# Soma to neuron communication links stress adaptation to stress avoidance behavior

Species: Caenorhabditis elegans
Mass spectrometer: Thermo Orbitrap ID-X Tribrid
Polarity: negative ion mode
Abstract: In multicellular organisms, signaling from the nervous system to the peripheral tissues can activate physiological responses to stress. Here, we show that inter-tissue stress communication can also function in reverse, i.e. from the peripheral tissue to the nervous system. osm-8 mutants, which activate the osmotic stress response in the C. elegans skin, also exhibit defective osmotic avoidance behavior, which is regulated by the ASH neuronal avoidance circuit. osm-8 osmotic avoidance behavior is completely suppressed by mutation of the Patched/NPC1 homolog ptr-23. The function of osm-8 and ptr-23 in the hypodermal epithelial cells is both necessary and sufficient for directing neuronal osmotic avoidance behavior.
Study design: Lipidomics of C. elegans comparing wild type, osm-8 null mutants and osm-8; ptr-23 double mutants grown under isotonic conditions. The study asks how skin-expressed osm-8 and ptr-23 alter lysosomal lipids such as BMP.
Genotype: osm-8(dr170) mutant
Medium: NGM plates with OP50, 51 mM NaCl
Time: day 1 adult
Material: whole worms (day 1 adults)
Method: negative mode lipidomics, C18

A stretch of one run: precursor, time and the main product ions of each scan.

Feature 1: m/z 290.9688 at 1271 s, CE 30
59.0139 29; 61.9884 100; 87.8975 9; 127.0017 11; 130.9740 8;
201.9764 12

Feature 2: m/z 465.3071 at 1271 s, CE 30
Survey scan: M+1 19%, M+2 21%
59.0139 100; 200.8216 9; 395.8217 8; 405.2882 33

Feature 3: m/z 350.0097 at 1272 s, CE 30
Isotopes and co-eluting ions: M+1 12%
59.0139 13; 121.0294 100; 242.8788 7; 335.7719 7

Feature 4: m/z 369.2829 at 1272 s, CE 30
53.9268 20; 59.0140 53; 81.8791 19; 83.0569 25; 99.0088 34;
109.0054 21; 141.0169 24; 260.8079 22; 300.1577 21; 369.2845 100

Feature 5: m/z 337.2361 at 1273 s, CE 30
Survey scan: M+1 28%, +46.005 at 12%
88.0058 17; 225.8058 19; 255.2324 100; 260.0070 14

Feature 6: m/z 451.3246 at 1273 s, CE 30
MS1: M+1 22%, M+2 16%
51.0055 17; 66.2936 16; 71.4175 17; 121.0295 100; 122.3064 16;
218.7099 16; 267.3050 17

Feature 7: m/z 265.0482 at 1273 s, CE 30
50.4519 26; 84.2442 24; 121.0299 100; 128.6016 28; 186.3483 25;
233.1509 29

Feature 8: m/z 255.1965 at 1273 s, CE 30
255.2012 4; 255.2330 100

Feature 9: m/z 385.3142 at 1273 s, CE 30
51.1428 48; 51.9351 51; 59.0138 62; 183.5138 54; 232.7045 58;
369.2827 100

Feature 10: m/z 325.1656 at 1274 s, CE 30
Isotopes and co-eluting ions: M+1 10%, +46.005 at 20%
59.8146 29; 88.8669 26; 90.8557 27; 325.1701 100

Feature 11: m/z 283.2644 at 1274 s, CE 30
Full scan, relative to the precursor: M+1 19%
283.2643 100; 283.3471 1

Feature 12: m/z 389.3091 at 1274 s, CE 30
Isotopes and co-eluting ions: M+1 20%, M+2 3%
59.0138 100; 73.8129 1; 76.7836 1

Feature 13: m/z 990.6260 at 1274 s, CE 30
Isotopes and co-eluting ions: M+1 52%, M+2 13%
333.4894 92; 424.1334 80; 542.7642 84; 979.0909 100

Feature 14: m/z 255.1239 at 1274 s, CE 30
173.0812 100

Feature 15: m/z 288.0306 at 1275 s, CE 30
59.0139 100; 185.9625 3; 203.9732 14; 227.9732 16; 228.9805 5;
229.9881 1

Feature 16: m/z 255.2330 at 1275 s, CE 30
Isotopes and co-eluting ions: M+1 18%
255.1615 1; 255.2010 4; 255.2329 100; 255.3039 1

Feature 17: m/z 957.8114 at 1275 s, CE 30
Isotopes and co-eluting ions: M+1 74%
131.9089 100; 151.9115 77; 201.9240 83; 333.1450 82

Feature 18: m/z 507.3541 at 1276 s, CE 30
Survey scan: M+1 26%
59.0139 100; 63.2103 30; 74.5246 24; 81.0879 27; 81.5914 31;
143.5796 34; 200.3076 27; 218.5823 31; 366.3666 31

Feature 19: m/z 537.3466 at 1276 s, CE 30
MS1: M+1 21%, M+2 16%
59.0139 100; 139.0917 40; 177.1770 37; 477.3266 89

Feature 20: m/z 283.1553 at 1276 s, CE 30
283.1989 1; 283.2643 100

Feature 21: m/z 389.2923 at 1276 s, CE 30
57.3091 1; 59.0139 100

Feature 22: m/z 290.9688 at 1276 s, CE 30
59.0140 17; 61.9883 100

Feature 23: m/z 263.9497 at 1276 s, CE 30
66.3003 100; 93.1899 90; 94.0954 81; 126.8624 96

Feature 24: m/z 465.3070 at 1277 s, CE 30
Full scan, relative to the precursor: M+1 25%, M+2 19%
59.0138 100; 87.6861 11; 118.3254 10; 405.2878 32

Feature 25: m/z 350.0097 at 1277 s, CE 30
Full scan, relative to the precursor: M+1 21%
59.0139 18; 91.1907 8; 121.0295 100; 130.7027 7; 141.5756 8;
303.0366 8; 335.4487 9

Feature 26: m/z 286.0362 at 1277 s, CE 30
51.0630 7; 59.0138 100; 175.1700 6; 225.9803 15; 249.9231 6

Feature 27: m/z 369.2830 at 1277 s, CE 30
59.0139 81; 99.0091 34; 101.1384 24; 102.9185 24; 112.0765 27;
160.9660 29; 199.9088 27; 369.2843 100

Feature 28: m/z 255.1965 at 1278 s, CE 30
255.1628 1; 255.2019 3; 255.2329 100

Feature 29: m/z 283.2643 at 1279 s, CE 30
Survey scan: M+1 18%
283.1836 1; 283.1990 1; 283.2643 100; 283.3287 1; 283.3468 1

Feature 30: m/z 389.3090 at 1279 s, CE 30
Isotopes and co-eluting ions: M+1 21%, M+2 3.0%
57.9784 1; 59.0138 100
